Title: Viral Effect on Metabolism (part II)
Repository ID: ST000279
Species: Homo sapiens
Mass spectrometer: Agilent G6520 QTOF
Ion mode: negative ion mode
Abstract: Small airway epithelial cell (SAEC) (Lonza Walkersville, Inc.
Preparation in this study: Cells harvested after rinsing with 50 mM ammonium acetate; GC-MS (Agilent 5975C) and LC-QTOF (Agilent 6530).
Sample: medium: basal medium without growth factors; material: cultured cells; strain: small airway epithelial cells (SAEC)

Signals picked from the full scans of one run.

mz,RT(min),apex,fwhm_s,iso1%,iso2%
644.958,2.52,2.6e3,27,-,-
644.469,2.52,1.8e3,10,-,-
307.012,2.52,1.5e3,23,-,-
944.942,2.52,9.6e2,11,-,-
341.028,2.53,1.4e3,27,-,-
798.502,2.53,8.9e2,6,-,-
183.008,2.55,1.0e3,13,-,-
156.952,2.55,8.9e2,12,-,-
325.024,2.57,1.7e3,19,-,-
327.019,2.57,9.7e2,6,-,-
173.957,2.58,1.1e3,10,-,-
265.024,2.58,9.1e2,13,-,-
263.041,2.60,1.8e3,13,-,-
204.913,2.60,1.8e3,48,-,-
188.939,2.60,1.4e3,56,-,-
287.100,2.60,9.5e2,20,-,-
305.026,2.60,9.4e2,11,-,-
388.812,2.60,8.8e2,16,-,-
480.969,2.62,1.6e3,58,-,-
255.029,2.62,1.3e3,8,-,-
727.543,2.62,9.0e2,9,-,-
134.973,2.63,1.0e3,47,-,-
416.267,2.63,8.9e2,69,-,-
353.048,2.65,2.1e3,6,-,-
265.029,2.65,1.1e3,19,-,-
286.913,2.65,8.8e2,42,-,-
339.033,2.68,2.4e3,67,31,-
263.045,2.68,2.1e3,20,-,-
232.923,2.68,2.0e3,29,-,-
194.932,2.68,1.6e3,12,-,-
174.956,2.68,1.0e3,24,-,-
234.049,2.68,1.0e3,28,-,-
489.277,2.70,1.7e3,15,42,-
244.985,2.70,1.2e3,21,-,-
580.963,2.70,1.2e3,23,-,-
820.557,2.70,1.1e3,5,-,-
825.565,2.72,9.9e2,9,68,-
822.537,2.72,9.5e2,9,-,-
659.512,2.72,8.8e2,10,-,-
506.291,2.73,2.1e3,8,-,-
